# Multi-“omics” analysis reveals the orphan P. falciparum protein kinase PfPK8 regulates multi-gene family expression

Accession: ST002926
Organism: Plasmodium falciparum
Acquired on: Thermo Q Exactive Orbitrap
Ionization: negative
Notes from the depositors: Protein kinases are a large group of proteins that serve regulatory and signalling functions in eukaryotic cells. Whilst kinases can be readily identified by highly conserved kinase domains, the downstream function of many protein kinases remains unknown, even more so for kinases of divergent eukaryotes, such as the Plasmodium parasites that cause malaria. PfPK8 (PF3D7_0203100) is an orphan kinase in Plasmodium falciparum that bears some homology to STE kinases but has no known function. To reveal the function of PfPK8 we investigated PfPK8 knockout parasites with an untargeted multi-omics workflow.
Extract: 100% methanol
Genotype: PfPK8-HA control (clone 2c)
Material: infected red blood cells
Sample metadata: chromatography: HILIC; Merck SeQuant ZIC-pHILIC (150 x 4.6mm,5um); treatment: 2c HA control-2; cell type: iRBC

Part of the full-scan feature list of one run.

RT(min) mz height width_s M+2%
15.76 917.881 1.9e5 4 -
15.76 939.402 1.8e5 5 -
15.76 819.904 1.7e5 7 -
15.76 1107.889 1.6e5 6 -
15.76 700.406 1.5e5 8 -
15.76 1037.377 1.2e5 3 -
15.76 1015.859 9.5e4 5 -
15.76 879.884 9.3e4 4 -
15.76 928.874 7.7e4 3 -
15.76 651.418 7.3e4 5 -
15.76 1086.368 7.0e4 6 -
15.76 913.939 4.7e4 8 -
15.77 219.978 3.1e5 14 -
15.77 721.928 1.9e5 8 -
15.77 890.415 1.8e5 7 -
15.77 960.924 1.5e5 6 -
15.77 307.115 1.2e5 13 -
15.77 1058.900 9.4e4 8 -
15.77 830.895 8.4e4 7 -
15.77 266.968 6.5e4 13 -
15.77 761.371 6.0e4 5 -
15.77 831.879 4.7e4 3 -
15.79 911.935 4.7e5 10 -
15.79 96.964 3.3e5 6 -
15.79 476.985 2.9e5 11 -
15.79 841.426 1.6e5 7 -
15.79 743.448 1.5e5 8 -
15.79 540.206 1.4e5 13 -
15.79 133.006 1.2e5 3 -
15.79 982.442 1.0e5 5 -
15.79 1150.929 9.2e4 7 -
15.79 890.870 8.6e4 15 -
15.79 933.455 7.7e4 7 -
15.79 884.467 6.6e4 6 -
15.79 141.009 6.0e4 14 -
15.79 771.420 5.5e4 5 -
15.79 1101.944 5.5e4 4 -
15.79 1021.892 5.2e4 6 -
15.79 760.386 4.7e4 12 -
15.81 954.977 2.4e5 9 -
15.81 140.001 2.0e5 9 -
15.81 1052.955 1.7e5 8 -
15.81 862.947 1.1e5 9 -
15.81 246.146 9.0e4 12 -
15.81 694.460 8.8e4 9 -
15.81 950.393 8.0e4 5 -
15.81 1095.996 7.0e4 6 -
15.81 1031.432 6.6e4 7 -
15.81 1080.421 6.4e4 7 -
15.81 1031.894 5.3e4 11 -
15.81 852.416 5.1e4 9 -
15.81 237.999 5.0e4 14 -
15.81 216.981 4.9e4 27 -
15.82 618.004 2.2e5 9 -
15.82 857.000 1.9e5 8 -
15.82 792.436 1.7e5 8 -
15.82 759.023 1.4e5 8 -
15.82 792.894 1.2e5 12 -
15.82 386.016 1.0e5 12 -
15.82 835.938 8.8e4 9 -
15.82 764.968 8.3e4 7 -
15.82 933.915 8.2e4 13 -
15.82 976.959 7.8e4 8 -
15.82 901.404 7.7e4 7 -
15.82 998.019 7.6e4 6 -
15.82 416.190 6.9e4 9 -
15.82 732.917 6.4e4 9 -
15.82 683.930 5.5e4 6 -
15.82 396.200 5.2e4 12 -
15.82 900.042 4.8e4 5 -
15.82 645.471 4.8e4 5 -
15.84 379.008 2.3e5 11 -
15.84 168.991 1.1e5 12 -
15.84 596.943 9.2e4 11 -
15.84 520.027 6.9e4 9 -
15.84 803.427 4.7e4 7 -
15.85 140.024 3.1e5 8 -
15.85 112.994 2.3e5 4 -
15.85 297.955 5.2e4 8 -
15.85 377.922 5.1e4 10 -
15.85 170.022 5.1e4 11 -
15.85 171.006 5.1e4 105 -
15.85 999.380 4.9e4 3 -
15.85 754.439 4.7e4 5 -
15.87 333.059 4.7e5 11 -
15.87 346.126 4.7e5 12 -
15.87 259.971 1.9e5 15 -
15.87 444.102 1.9e5 10 -
15.87 694.920 1.6e5 14 -
15.87 498.967 8.5e4 10 -
15.87 339.179 7.4e4 22 -
15.87 737.963 6.6e4 10 -
15.87 400.991 6.2e4 10 -
15.87 172.559 5.4e4 12 -
15.89 357.949 2.0e5 14 -
15.89 455.925 1.9e5 14 -
15.89 334.126 1.0e5 12 -
15.89 328.115 7.8e4 13 -
15.89 432.102 5.2e4 10 -
15.89 303.013 4.7e4 6 -
15.90 360.117 8.9e4 13 -
15.92 96.975 1.3e5 12 -
15.92 112.992 1.2e5 25 -
15.92 553.901 1.1e5 17 -
15.92 314.958 8.5e4 32 -
15.92 134.865 5.6e4 32 -
15.92 873.452 5.2e4 36 -
15.93 194.938 3.3e5 21 -
15.93 749.852 7.1e4 11 -
15.95 198.918 1.1e5 56 -
15.95 428.856 8.7e4 16 -
15.95 454.976 7.8e4 12 -
15.95 308.058 7.0e4 65 -
15.97 510.859 1.2e5 12 -
15.97 782.983 8.5e4 11 -
15.97 260.026 5.3e4 8 -
15.98 203.067 2.7e5 13 -
15.98 484.987 1.9e5 11 -
15.98 174.947 1.3e5 73 -
15.98 472.169 1.0e5 20 -
15.98 232.903 7.9e4 27 -
15.98 404.053 7.8e4 37 -
15.98 532.839 5.4e4 12 -
15.98 187.098 5.2e4 366 -
16.00 282.020 2.6e5 13 -
16.00 96.964 1.8e5 8 -
16.00 663.027 1.8e5 10 -
16.00 330.880 7.5e4 19 -
16.00 761.004 7.5e4 8 -
16.02 152.986 1.4e5 16 -
16.02 685.007 1.2e5 11 -
16.02 112.996 1.1e5 8 -
16.02 564.954 8.7e4 11 -
16.04 587.030 6.9e4 11 -
16.08 738.984 2.2e5 12 -
16.08 527.958 5.4e4 28 -
16.10 641.007 2.0e5 13 -
16.10 836.961 8.3e4 13 -
16.10 317.147 6.7e4 13 -
16.10 415.123 5.9e4 10 -
16.11 112.977 1.9e5 17 -
16.11 317.098 1.7e5 13 -
16.11 415.076 1.2e5 12 -
16.11 500.972 1.2e5 13 -
16.11 467.035 1.1e5 12 -
16.11 760.961 7.2e4 12 -
16.11 630.062 7.0e4 10 -
16.11 891.116 5.4e4 9 -
16.13 543.030 3.6e5 12 7
16.13 505.988 3.2e5 25 -
16.13 198.054 1.7e5 13 -
16.13 426.022 5.1e4 27 -
16.15 336.994 3.2e5 12 -
16.15 96.966 1.2e5 10 -
16.15 303.961 8.1e4 11 -
16.15 369.011 7.8e4 8 -
16.15 415.146 5.4e4 24 -
16.15 499.914 5.2e4 12 -
16.17 662.985 1.8e5 12 -
16.17 379.955 1.7e5 12 -
16.17 401.938 8.2e4 11 -
16.17 445.119 7.0e4 12 -
16.17 119.050 5.8e4 618 -
16.17 424.026 5.3e4 7 -
16.18 205.984 6.4e4 11 -
16.20 252.039 9.5e4 59 -
16.22 583.071 1.8e5 12 -
16.22 458.153 6.6e4 14 -
16.22 147.030 6.3e4 100 -
16.23 500.236 2.8e5 12 8
16.23 485.095 1.5e5 13 -
16.23 598.212 8.0e4 11 -
16.23 287.029 8.0e4 11 -
16.23 605.052 6.4e4 13 -
16.25 409.100 7.2e4 13 -
16.25 170.023 5.6e4 15 -
16.27 507.076 7.6e4 13 -
16.29 96.976 1.0e5 31 -
16.29 380.085 5.9e4 11 -
16.29 456.079 5.6e4 10 -
16.30 282.157 2.8e5 24 -
16.30 440.132 2.5e5 12 -
16.30 380.134 9.3e4 22 -
16.30 538.109 7.5e4 10 -
16.30 145.062 4.9e4 16 -
16.32 370.990 1.5e5 11 -
16.32 219.563 9.4e4 14 -
16.33 351.079 2.2e5 9 -
16.33 242.115 1.6e5 11 -
16.33 88.040 8.3e4 21 -
16.33 374.168 6.0e4 11 -
16.33 853.542 5.4e4 11 -
16.33 490.948 5.0e4 11 -
16.35 273.015 4.4e5 11 -
16.35 358.102 2.5e5 11 -
16.35 197.018 9.6e4 11 -
16.35 392.973 9.0e4 10 -
16.35 282.108 5.9e4 12 -
16.35 158.010 5.7e4 12 -
16.37 303.083 4.0e5 14 -
16.37 294.996 1.4e5 11 -
16.37 273.002 9.0e4 16 -
16.37 627.372 8.1e4 14 -
16.37 112.972 4.7e4 24 -
16.39 401.060 2.1e5 14 -
16.39 361.030 8.6e4 11 -
16.39 175.049 6.8e4 10 -
16.40 175.020 6.5e4 7 -
16.40 285.073 5.8e4 13 -
16.40 485.135 4.7e4 12 -
16.42 460.028 4.6e5 12 -
16.42 112.979 1.5e5 14 -
16.42 690.259 5.0e4 14 -
16.43 397.130 3.0e5 18 -
16.43 482.010 1.2e5 12 -
16.43 558.004 8.5e4 12 -
16.43 417.021 7.6e4 13 -
16.43 180.522 7.6e4 11 -
16.43 579.985 6.6e4 13 -
16.43 725.108 5.0e4 8 -
16.45 134.047 3.5e5 18 -
16.47 840.046 2.5e5 13 9
16.47 319.044 2.4e5 23 -
16.47 384.033 1.2e5 11 -
16.47 373.066 9.4e4 12 -
16.47 394.059 9.0e4 18 -
16.47 259.141 7.5e4 14 -
16.47 620.018 5.2e4 11 -
16.49 398.133 6.6e4 16 -
16.50 148.044 5.8e4 15 -
16.50 862.027 5.4e4 13 -
16.50 537.073 4.8e4 12 -
16.52 439.096 1.9e5 13 13
16.52 309.507 1.0e5 14 -
16.52 178.051 8.6e4 13 -
16.52 622.080 6.3e4 9 -
16.54 112.977 2.0e5 5 -
16.54 185.567 6.6e4 10 -
16.54 764.048 6.2e4 13 -
16.55 470.118 2.5e5 13 -
16.55 394.124 7.7e4 12 -
16.55 323.147 7.6e4 13 -
16.55 330.108 7.2e4 14 -
16.55 632.172 6.5e4 13 -
16.55 492.101 5.0e4 14 -
16.57 232.130 3.5e5 14 -
16.57 378.982 1.3e5 13 -
16.57 454.976 9.2e4 13 -
16.57 166.023 6.7e4 343 -
16.59 519.052 1.3e5 9 -
16.59 445.016 8.1e4 10 -
16.59 185.989 4.9e4 20 -
16.60 289.116 5.4e4 11 -
16.60 349.054 4.8e4 25 -
16.62 476.958 7.4e4 14 -
16.64 282.963 9.4e4 17 -
16.64 180.952 7.9e4 64 -
16.64 375.152 5.6e4 12 -
16.65 302.147 7.5e4 12 -
16.65 501.042 4.7e4 7 -
16.67 112.994 1.7e5 24 -
16.67 136.962 8.5e4 63 -
16.67 262.994 5.0e4 11 -
16.69 96.960 4.6e5 23 -
16.69 149.009 3.9e5 48 -
16.69 338.990 2.0e5 10 -
16.69 300.097 8.3e4 15 -
16.69 289.068 7.8e4 13 -
16.72 274.141 3.4e5 22 -
16.72 260.125 1.3e5 12 -
16.72 304.079 1.1e5 13 -
16.72 402.011 9.9e4 12 -
16.72 158.944 6.9e4 43 -
16.72 375.116 6.3e4 20 -
16.74 275.018 3.6e5 14 -
16.74 118.952 1.3e5 65 -
16.74 112.973 8.4e4 12 -
16.75 89.024 1.9e5 27 -
16.75 91.022 5.7e4 99 -
16.77 318.094 1.1e5 14 -
16.79 744.084 1.2e5 14 -
16.79 288.084 7.5e4 18 -
16.81 447.063 1.6e5 13 -
16.81 88.988 1.2e5 22 -
16.81 545.037 1.2e5 12 15
16.81 643.013 6.9e4 14 -
16.81 487.306 5.7e4 32 -
16.84 436.038 6.8e4 13 -
16.84 360.049 6.0e4 14 -
16.85 370.055 5.3e4 12 -
16.87 112.979 1.4e5 7 -
16.87 136.950 1.1e5 68 -
16.87 598.211 7.3e4 14 -
16.89 262.077 1.0e5 20 -
16.89 373.061 4.9e4 5 -
16.91 275.089 3.8e5 11 -
16.91 236.024 1.0e5 11 -
16.91 283.055 7.2e4 14 -
16.91 98.967 4.8e4 4 -
16.92 243.062 2.3e5 10 -
16.92 299.017 1.5e5 10 -
16.94 161.046 9.0e4 19 -
16.94 219.036 8.1e4 12 -
16.94 404.044 6.1e4 62 -
16.96 359.040 2.2e5 12 -
16.96 277.035 2.2e5 11 -
16.96 201.038 1.1e5 11 -
16.96 281.005 1.0e5 12 -
16.96 229.083 9.2e4 13 -
16.96 469.186 8.5e4 36 -
16.96 526.172 8.4e4 13 -
16.96 263.039 7.1e4 12 -
16.97 112.996 1.4e5 23 -
16.97 483.202 1.3e5 26 -
16.97 96.963 1.0e5 4 -
16.97 282.952 7.0e4 20 -
16.97 96.953 6.0e4 25 -
16.97 519.052 5.6e4 8 -
16.99 98.956 1.2e5 14 -
16.99 507.087 7.7e4 8 -
17.02 367.007 6.3e4 12 -
17.02 361.100 5.3e4 15 -
17.02 277.021 4.7e4 10 -
17.04 229.047 4.6e5 12 -
17.04 345.023 4.5e5 11 -
17.04 269.039 1.2e5 12 -
17.04 777.468 8.2e4 63 -
17.06 217.119 3.5e5 12 -
17.09 393.109 1.1e5 12 -
17.09 304.079 8.0e4 13 -
17.11 89.024 1.7e5 17 -
17.11 112.975 1.4e5 17 -
17.11 98.956 1.2e5 4 -
17.11 132.868 5.7e4 65 -
17.13 305.069 4.5e5 12 -
17.14 633.126 4.3e5 14 17
17.14 829.071 1.9e5 14 18
17.14 747.070 9.3e4 13 -
17.16 731.097 3.5e5 14 18
17.16 649.099 8.8e4 14 -
17.17 264.942 3.0e5 13 -
17.17 807.089 1.4e5 11 18
17.17 851.053 7.2e4 14 -
17.19 753.078 7.6e4 16 27
17.23 88.988 2.1e5 13 -
17.23 112.994 1.9e5 8 -
17.23 655.107 5.9e4 14 -
17.23 588.075 5.6e4 13 -
17.26 554.123 6.8e4 11 -
17.29 541.324 4.9e4 13 -
17.33 314.896 8.2e4 17 -
17.33 232.893 5.4e4 43 -
17.34 88.988 3.1e5 27 -
17.34 112.977 1.9e5 5 -
17.34 89.024 1.7e5 11 -
17.34 129.019 1.4e5 14 -
17.34 275.017 6.7e4 13 -
17.34 186.965 6.4e4 15 -
17.36 216.919 3.3e5 113 -
17.36 112.992 1.3e5 55 -
17.36 122.968 5.2e4 19 -
17.38 238.901 5.5e4 16 -
17.43 112.994 2.0e5 11 -
17.43 482.961 9.6e4 36 -
17.44 282.953 5.1e4 20 -
17.46 96.951 1.1e5 11 -
17.48 96.955 1.7e5 14 -
17.48 98.964 7.6e4 9 -
17.48 472.783 5.3e4 14 -
17.49 232.883 3.7e5 16 -
17.49 290.968 2.2e5 13 -
17.49 330.851 1.2e5 10 -
17.49 450.798 8.0e4 13 -
17.49 406.015 6.0e4 11 -
17.49 532.796 6.0e4 9 -
17.49 428.818 5.9e4 9 -
17.51 98.956 4.2e5 14 -
17.51 336.858 2.9e5 14 -
17.51 196.932 2.3e5 12 -
17.51 218.905 2.0e5 15 -
17.51 89.024 1.9e5 144 -
17.51 388.935 1.8e5 9 -
17.51 138.971 1.6e5 17 -
17.51 136.940 1.5e5 32 -
17.51 412.843 1.5e5 10 24
17.51 314.863 1.3e5 11 -
17.51 434.827 1.2e5 12 -
17.51 352.833 1.1e5 13 -
17.51 176.917 1.1e5 11 -
17.51 330.844 1.0e5 11 -
17.51 238.890 1.0e5 30 -
17.51 112.975 1.0e5 12 -
17.51 456.808 9.3e4 15 -
17.51 308.047 8.8e4 20 -
17.51 292.894 8.2e4 9 -
17.51 174.937 7.7e4 27 -
17.51 98.967 7.0e4 37 -
17.51 316.875 6.2e4 10 -
17.51 234.880 6.1e4 14 -
17.51 238.878 5.1e4 16 -
